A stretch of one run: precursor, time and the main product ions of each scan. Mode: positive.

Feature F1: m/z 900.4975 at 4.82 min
900.5042: 1000; 155.0824: 219; 163.0650: 219; 180.0992: 185
215.1447: 172; 305.1842: 150; 521.3141: 146; 263.1004: 138
145.0565: 129; 361.1357: 128; 155.0674: 124; 371.2041: 124
173.0797: 123; 279.1352: 122; 271.0656: 120; 626.2177: 119
264.1114: 114; 668.3366: 112; 213.1045: 109; 185.0822: 108
518.1943: 108; 595.3176: 107; 255.2130: 101; 489.2378: 101
124.0460: 100; 166.0808: 99; 760.3215: 98; 213.7946: 97
310.1125: 96; 99.0437: 94; 591.2827: 93; 307.1338: 92
349.1308: 92; 690.7796: 92; 286.1897: 91; 359.1481: 90

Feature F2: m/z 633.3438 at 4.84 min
343.1666: 1000; 633.3406: 415; 344.1716: 320; 630.8315: 152
630.3346: 122; 261.1300: 92; 631.3315: 92; 481.2635: 73
180.1019: 71; 133.0862: 68; 510.2232: 68; 437.2356: 65
217.1082: 61; 466.2360: 57; 393.2090: 53; 166.0849: 52
467.2404: 49; 177.1100: 49; 137.0609: 48; 111.0422: 43
349.1902: 41; 230.1578: 39; 155.0696: 39; 511.2354: 38
305.1586: 37; 513.2570: 36; 328.1258: 35; 525.2965: 34
199.0937: 34; 329.1524: 33; 391.1823: 31; 394.2076: 31
415.6700: 31; 306.1570: 30

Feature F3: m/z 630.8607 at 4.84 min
180.1003: 1000; 343.1661: 904; 133.0865: 751; 177.1121: 534
305.1876: 486; 437.2392: 463; 393.2080: 443; 155.0710: 423
261.1317: 407; 229.1497: 390; 305.1597: 350; 481.2597: 326
349.1807: 308; 111.0455: 304; 287.1474: 283; 148.0768: 281
608.8093: 281; 199.0962: 279; 344.1745: 269; 244.1403: 260
482.2685: 256; 291.1777: 251; 591.3006: 247; 95.0509: 244
173.0763: 242; 243.1161: 242; 132.0784: 231; 130.0500: 226
525.2885: 224; 485.2484: 222; 177.0817: 221; 299.0771: 219
112.0800: 217; 210.1101: 217; 327.1022: 214; 199.1807: 212

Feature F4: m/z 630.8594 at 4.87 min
133.0853: 1000; 177.1102: 572; 155.0699: 553; 180.1022: 464
137.0596: 441; 113.0604: 386; 120.0809: 349; 199.0958: 316
331.1686: 313; 485.2422: 303; 628.2858: 296; 195.1239: 294
208.0947: 266; 349.1863: 266; 467.2340: 264; 166.0856: 263
484.2419: 263; 261.1266: 250; 343.1673: 250; 525.2988: 245
168.0944: 242; 393.2093: 230; 508.2029: 229; 287.1454: 224
629.2979: 223; 144.0747: 221; 221.1364: 214; 481.2612: 214
594.3199: 213; 210.1202: 211; 507.2659: 209; 135.0446: 198
341.1169: 196; 223.1540: 195; 371.1688: 192; 126.0906: 190

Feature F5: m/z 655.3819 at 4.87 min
652.3494: 1000; 653.3419: 765; 652.8453: 746; 133.0867: 742
177.1085: 478; 180.0982: 454; 349.1826: 413; 437.2371: 307
305.1848: 295; 393.2110: 287; 175.0957: 274; 155.0699: 265
481.2641: 251; 127.0926: 250; 305.1548: 250; 293.1476: 237
350.1862: 219; 120.0830: 215; 331.1848: 215; 122.0626: 208
470.2756: 207; 192.0662: 205; 217.1058: 202; 343.1753: 192
637.3210: 186; 194.0812: 185; 261.1295: 185; 630.8295: 181
95.0491: 178; 306.1465: 175; 333.1513: 175; 131.0678: 174
229.1527: 173; 653.2879: 173; 124.0832: 170; 197.1290: 170

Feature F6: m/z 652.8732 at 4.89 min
133.0862: 1000; 305.1586: 565; 177.1113: 562; 393.2108: 499
180.1023: 462; 437.2368: 450; 303.1384: 446; 155.0699: 437
481.2602: 426; 349.1877: 351; 305.1855: 348; 261.1294: 347
243.1233: 343; 168.1045: 323; 525.2882: 318; 217.1064: 317
327.2043: 271; 199.0944: 263; 136.0770: 242; 345.1515: 242
166.0855: 237; 239.1471: 232; 350.1883: 222; 375.1992: 215
215.1444: 199; 569.3132: 190; 120.0810: 182; 343.1560: 178
182.0873: 177; 344.1818: 176; 469.2495: 174; 423.1661: 172
345.1795: 170; 510.2304: 169; 427.2244: 168; 277.0930: 165

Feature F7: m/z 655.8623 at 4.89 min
655.8578: 1000; 133.0856: 237; 180.1031: 208; 652.3503: 167
305.1814: 151; 652.8477: 151; 305.1568: 151; 653.3477: 143
177.1136: 89; 137.0590: 80; 433.2062: 78; 229.1561: 76
654.3478: 73; 526.3101: 72; 181.1088: 71; 393.2059: 69
340.1838: 69; 481.2659: 69; 99.0433: 69; 482.2506: 68
569.3195: 64; 303.1384: 63; 343.1776: 62; 525.2938: 61
254.1529: 60; 257.1251: 59; 437.2397: 59; 321.1392: 57
171.1568: 57; 213.1090: 56; 134.0849: 55; 291.0534: 55
349.1822: 54; 166.0799: 53; 317.1159: 52; 429.1956: 52

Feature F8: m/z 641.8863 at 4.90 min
180.1010: 1000; 133.0858: 823; 344.1741: 774; 305.1809: 668
393.2127: 552; 155.0688: 534; 345.1788: 495; 481.2600: 472
349.1824: 450; 177.1112: 442; 343.1664: 436; 111.0449: 426
305.1570: 422; 525.2929: 361; 437.2328: 340; 639.3392: 340
331.1623: 334; 113.0581: 332; 346.1706: 330; 609.3096: 322
243.1220: 308; 303.1379: 308; 151.0920: 299; 257.1311: 299
471.2704: 297; 484.2451: 295; 261.1298: 287; 181.1075: 283
332.1620: 279; 416.1848: 273; 470.2622: 273; 565.2884: 273
249.1268: 269; 639.2432: 269; 640.2412: 267; 129.1017: 259

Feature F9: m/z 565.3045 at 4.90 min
272.1523: 1000; 180.1010: 631; 470.2675: 551; 345.1805: 542
442.2336: 524; 271.1440: 507; 565.2979: 415; 262.0845: 378
273.1598: 295; 440.2145: 221; 471.2642: 212; 344.1824: 207
289.1528: 200; 159.0929: 178; 120.0812: 173; 166.0899: 152
181.1047: 148; 245.1203: 144; 443.2442: 138; 257.1270: 136
126.0934: 133; 397.2360: 133; 263.0854: 131; 226.0773: 130
222.1254: 124; 439.1855: 123; 260.1357: 117; 263.1307: 117
305.1911: 115; 441.2149: 112; 136.0778: 109; 563.3529: 109
396.2148: 107; 169.1331: 105; 171.1035: 105; 438.1459: 103

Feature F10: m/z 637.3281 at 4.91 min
344.1759: 1000; 637.3292: 457; 343.1675: 324; 345.1785: 196
469.2607: 174; 512.2426: 118; 470.2637: 66; 513.2447: 38

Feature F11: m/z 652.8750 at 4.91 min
482.2317: 1000; 133.0862: 593; 341.1533: 561; 177.1122: 548
327.1350: 542; 180.1015: 539; 287.1429: 350; 508.2115: 339
305.1816: 324; 217.1040: 302; 195.1232: 289; 481.2662: 274
137.0617: 271; 199.0975: 268; 367.1312: 267; 483.2329: 263
349.1812: 254; 191.0715: 242; 261.1274: 229; 120.0826: 218
156.0818: 213; 155.0698: 212; 434.2363: 212; 345.1511: 209
509.2141: 208; 283.1710: 203; 342.1561: 199; 343.1631: 196
393.2092: 196; 419.2342: 188; 233.0675: 184; 435.2171: 183
437.2366: 183; 521.2529: 180; 635.2998: 177; 134.0913: 175

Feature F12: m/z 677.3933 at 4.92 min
180.1022: 1000; 133.0857: 822; 674.3566: 693; 674.8585: 588
675.3667: 500; 177.1156: 495; 287.1565: 486; 155.0744: 454
243.1231: 414; 305.1613: 363; 113.0581: 361; 525.2853: 352
350.1356: 322; 166.0872: 306; 349.1846: 306; 437.2289: 305
235.1098: 289; 120.0825: 278; 159.0952: 276; 331.1754: 271
217.1027: 257; 481.2707: 254; 187.1110: 243; 137.0579: 236
261.1259: 236; 377.1176: 232; 131.0494: 225; 173.1321: 223
329.1455: 223; 246.0861: 220; 173.0767: 218; 675.8631: 218
291.1748: 217; 239.0902: 215; 159.0677: 213; 652.8420: 211

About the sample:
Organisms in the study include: Homo sapiens, Rattus norvegicus
Mass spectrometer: maXis
Preparation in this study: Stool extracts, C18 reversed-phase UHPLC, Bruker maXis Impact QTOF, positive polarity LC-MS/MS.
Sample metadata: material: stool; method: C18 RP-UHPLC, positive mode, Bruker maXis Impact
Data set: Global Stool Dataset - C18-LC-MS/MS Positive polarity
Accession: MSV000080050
